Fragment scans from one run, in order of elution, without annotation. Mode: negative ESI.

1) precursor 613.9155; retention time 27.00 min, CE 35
541.6553 24
568.0120 68
569.7958 100

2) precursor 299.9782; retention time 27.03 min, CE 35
203.0659 5
207.0890 29
208.1007 10
232.0448 5
252.8914 21
254.0740 100
281.0686 19
282.0881 29
282.9052 36
283.9933 42

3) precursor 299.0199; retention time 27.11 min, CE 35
207.0414 17
224.8799 2
253.0493 100
281.0911 10
283.1374 19

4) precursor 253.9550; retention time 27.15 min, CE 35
181.9185 4
205.8661 3
206.9834 74
208.0175 100
224.0282 4
233.2127 2
235.8727 49

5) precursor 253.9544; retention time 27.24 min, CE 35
183.0234 3
207.0177 56
208.1300 100
208.9757 10
210.0990 6
223.2289 3
227.1549 3
235.8083 43

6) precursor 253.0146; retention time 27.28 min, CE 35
207.0418 100
209.0234 3

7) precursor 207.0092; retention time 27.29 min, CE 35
163.0683 100
188.9726 3

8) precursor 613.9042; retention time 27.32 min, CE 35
299.2238 11
329.0956 41
484.9665 7
555.8369 52
569.1553 100
570.1890 8
584.2950 21
595.6891 91
605.3928 7

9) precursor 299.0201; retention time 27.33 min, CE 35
207.1149 20
253.0191 100
281.0011 8
283.0371 13

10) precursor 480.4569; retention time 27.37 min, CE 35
405.7987 18
412.9595 37
422.3006 49
433.8935 100
435.3269 28
443.6834 54
450.8501 25
457.3432 27
461.7830 43
471.2683 22

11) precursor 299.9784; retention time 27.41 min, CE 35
169.1439 3
206.8547 22
208.0784 16
253.0986 34
254.0469 100
255.8383 15
268.1763 10
280.9968 6
282.0297 54
283.8107 40

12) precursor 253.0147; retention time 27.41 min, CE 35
207.0592 100
208.9998 4

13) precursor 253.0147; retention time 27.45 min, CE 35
207.1087 100
209.1049 4

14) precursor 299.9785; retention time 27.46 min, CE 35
171.0464 5
207.0104 70
208.0452 18
228.1192 11
231.8887 81
254.1902 100
256.1548 8
281.2717 41
281.9724 54
283.1045 13

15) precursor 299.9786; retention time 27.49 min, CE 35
207.0735 14
227.9389 5
236.9879 5
253.3119 48
254.0849 100
256.1317 14
280.2167 10
282.1306 47
283.2177 30
284.1506 36

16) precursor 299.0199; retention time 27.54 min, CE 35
207.0876 15
253.0793 100
281.0045 5
283.0746 18

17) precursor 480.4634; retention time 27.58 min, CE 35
145.0750 27
333.2926 11
408.7417 13
433.9199 100
445.9831 63
449.5357 21
451.9531 17
461.8321 34
462.7963 11
470.7947 88

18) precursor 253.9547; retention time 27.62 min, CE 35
97.1036 2
207.1731 100
208.0481 91
209.0809 2
209.9619 5
223.9361 4
234.1176 4
235.8762 86
238.9389 3

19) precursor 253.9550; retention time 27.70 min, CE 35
192.8044 4
207.2261 72
208.0019 94
209.0472 15
210.1414 5
224.1859 6
225.0277 5
226.0282 4
235.9588 100
239.0740 12

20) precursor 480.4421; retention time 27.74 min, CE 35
388.2768 18
390.6887 30
391.8473 14
416.1143 24
432.0349 15
434.8441 30
444.0825 35
461.7745 100
462.9124 47
471.3596 30

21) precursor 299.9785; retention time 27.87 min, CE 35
199.9943 6
203.1545 6
205.0379 5
207.0675 19
208.0188 19
231.9388 6
254.0251 100
281.7676 49
283.1770 18
283.9095 12

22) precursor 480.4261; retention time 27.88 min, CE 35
395.8261 12
418.3631 13
434.8624 20
436.4472 16
460.0851 18
461.8274 100

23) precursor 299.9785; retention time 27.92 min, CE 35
206.9715 45
208.1059 17
211.9034 12
237.2873 5
254.1470 100
255.9956 22

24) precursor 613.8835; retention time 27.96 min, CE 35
480.4006 30
485.9272 15
549.8981 59
559.8286 36
566.4316 82
581.2225 29
595.2039 100
596.2189 33

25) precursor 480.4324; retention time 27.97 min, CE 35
280.7682 14
392.8401 16
412.0288 48
424.0976 23
434.4596 29
436.4701 19
440.2219 63
442.2169 45
461.8360 76
463.0937 100

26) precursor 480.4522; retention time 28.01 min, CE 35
382.2825 14
412.9691 24
433.9170 12
435.9677 23
444.3021 13
462.0011 100
463.6846 61
471.2498 48

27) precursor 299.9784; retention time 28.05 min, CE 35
206.1584 27
207.1458 27
231.9573 24
238.2637 81
253.0352 100
253.9698 94
256.1158 54
281.7066 45
283.0713 44
283.9485 58

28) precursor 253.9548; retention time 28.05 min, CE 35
144.9765 6
207.0359 87
207.9981 100
209.2084 21
209.9887 18
213.0328 7
223.9557 7
234.1127 6
235.8655 78
238.8739 6

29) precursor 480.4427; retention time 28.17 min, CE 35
395.3240 52
404.7579 25
405.9253 22
425.0150 32
434.2768 74
442.3699 43
444.1489 43
457.3382 100
462.6737 79
471.0059 36

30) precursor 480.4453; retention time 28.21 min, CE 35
319.0797 31
368.0507 14
393.1394 10
397.1846 10
397.9620 70
434.0397 34
436.8222 25
448.8665 70
456.7987 100
461.8629 39

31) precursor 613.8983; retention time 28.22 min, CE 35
549.7543 20
568.2245 69
569.2944 46
569.9368 24
575.6180 26
580.6945 15
590.2609 100
595.4923 22
596.9028 22
598.7905 27

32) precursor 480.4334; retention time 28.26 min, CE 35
407.7387 53
416.8443 62
428.4352 91
433.8729 100
436.3818 90
462.0075 91
463.0168 53

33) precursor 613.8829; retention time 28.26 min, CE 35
507.8393 22
524.8698 22
527.1156 34
568.1230 99
569.0796 18
570.2044 100
591.1087 49
595.6890 42
598.6680 24
604.9014 66

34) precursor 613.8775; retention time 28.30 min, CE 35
444.5182 13
470.5242 19
516.2736 11
525.3043 14
567.7529 21
570.0137 23
581.4131 33
582.7461 10
595.8378 62
605.1569 100

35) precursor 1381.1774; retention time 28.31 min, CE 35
1362.6888 100

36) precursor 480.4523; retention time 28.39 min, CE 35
380.8860 18
383.7279 17
394.1909 22
433.9378 100
434.8617 23
456.7888 20
458.8590 20
462.7245 60
471.0571 35
471.8604 11

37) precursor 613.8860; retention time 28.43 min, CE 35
390.1128 61
519.4905 33
539.9361 55
545.6496 94
555.5940 29
560.8636 39
567.3800 92
569.9896 50
591.9943 100
598.9484 48

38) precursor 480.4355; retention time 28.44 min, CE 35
279.0129 19
378.9836 19
391.0915 16
393.0057 35
405.9204 17
416.2787 20
433.8822 39
457.3637 12
461.6592 100
472.7008 32

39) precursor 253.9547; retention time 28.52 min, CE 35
205.8523 2
207.0434 65
208.0197 100
209.1602 11
210.0252 12
210.8873 7
222.0496 2
224.0157 3
235.9951 82
238.0353 4

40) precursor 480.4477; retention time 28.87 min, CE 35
299.8676 26
392.0996 26
407.0147 69
411.9953 100
433.8726 66
434.9750 52
444.1657 24
457.5602 57
462.4633 79
471.1134 40

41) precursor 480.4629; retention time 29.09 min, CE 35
364.9265 27
378.1346 34
411.7650 41
417.0957 90
418.1796 34
418.8913 31
436.7244 27
437.8800 88
451.9379 60
462.9778 100

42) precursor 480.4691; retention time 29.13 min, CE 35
257.2275 17
393.1089 19
412.7077 43
433.8471 67
436.6788 89
448.2975 84
457.9518 69
461.3382 37
461.9848 100
462.7127 28

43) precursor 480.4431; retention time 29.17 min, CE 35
164.8258 23
362.1302 31
394.0580 31
407.9373 19
433.9658 73
435.2307 100
435.9567 28
437.3574 18
462.0085 28
471.3933 25

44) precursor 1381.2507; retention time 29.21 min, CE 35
1371.4929 100

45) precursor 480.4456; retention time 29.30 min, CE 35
329.8607 16
350.0087 22
413.0873 23
423.7564 30
434.2670 100
436.0846 28
436.8435 96
439.2936 20
458.3691 28
461.8367 28

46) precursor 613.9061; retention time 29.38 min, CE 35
479.9810 17
499.8452 47
520.2928 23
524.1481 44
545.2838 83
552.2264 48
560.7266 29
568.0261 64
569.5428 59
591.3849 100

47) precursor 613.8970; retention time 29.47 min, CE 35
501.9273 27
528.5798 49
567.7902 29
570.2257 100
582.7251 36
595.4688 60
596.4306 61

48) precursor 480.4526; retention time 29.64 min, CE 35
175.0299 22
295.0678 16
393.0280 35
405.9616 45
434.1353 29
435.8481 49
436.9555 17
461.7801 100
471.1165 91
472.5563 61

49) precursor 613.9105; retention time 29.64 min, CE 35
528.3910 41
568.0172 100
569.4478 52
576.0082 31
591.8643 89
593.1452 57
595.5837 84
596.2742 92
605.8948 47
609.9990 53

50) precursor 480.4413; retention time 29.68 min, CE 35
409.2076 18
410.0828 9
417.9380 11
431.6685 17
433.4734 49
434.8002 44
435.8166 23
437.1305 13
456.9477 46
461.8555 100

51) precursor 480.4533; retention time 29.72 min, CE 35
411.9369 25
434.0842 34
434.9092 16
436.2339 41
436.8618 9
457.0346 14
462.0877 71
470.9741 100
472.7129 60

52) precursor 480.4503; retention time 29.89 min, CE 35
169.1002 16
392.9738 19
404.9299 41
420.8802 46
424.1238 18
443.9433 40
461.6663 100
462.9751 23
465.6913 19
470.8911 91

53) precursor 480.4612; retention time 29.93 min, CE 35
221.8613 64
411.6631 85
416.3456 51
434.8733 65
436.3492 90
447.4451 46
457.4334 37
462.7185 100
468.2248 55
471.9747 78

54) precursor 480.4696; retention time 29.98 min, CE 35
389.7282 30
395.8698 50
418.7000 26
433.9735 100
435.2088 57
436.6731 41
449.3853 64
461.9066 58
463.3005 36
471.8365 49

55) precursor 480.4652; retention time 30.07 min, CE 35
311.9214 12
390.9012 13
415.9451 17
435.0876 11
436.2365 51
437.1230 33
441.8951 9
457.8310 5
462.2285 100
470.0643 8

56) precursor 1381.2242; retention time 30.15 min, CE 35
1283.1808 100

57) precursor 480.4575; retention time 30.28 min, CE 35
281.1488 9
412.9754 22
433.4213 51
434.8802 30
435.9907 38
437.1525 100
445.6729 33
450.2380 33
461.8746 81
462.9451 28

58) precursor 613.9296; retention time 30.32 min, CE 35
511.8071 7
567.5941 54
569.3893 70
575.2682 31
582.4487 56
596.4942 36
601.3345 16
604.9719 29
606.8270 100

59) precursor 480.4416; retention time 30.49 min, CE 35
343.2785 35
391.8218 32
411.9299 50
420.8443 36
433.6516 41
434.3491 65
457.8762 59
461.8377 100
470.8104 43
471.9356 39

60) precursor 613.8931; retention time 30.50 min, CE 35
517.8447 23
522.1299 19
538.1586 36
545.9240 30
567.9335 100
575.8992 59
591.2685 50
595.4093 36
598.7126 21
600.9361 48

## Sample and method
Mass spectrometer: LTQ-FT (Thermo Fisher Scientific)
Run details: blank or medium control
Data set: LC-MS analysis of parsley
Accession: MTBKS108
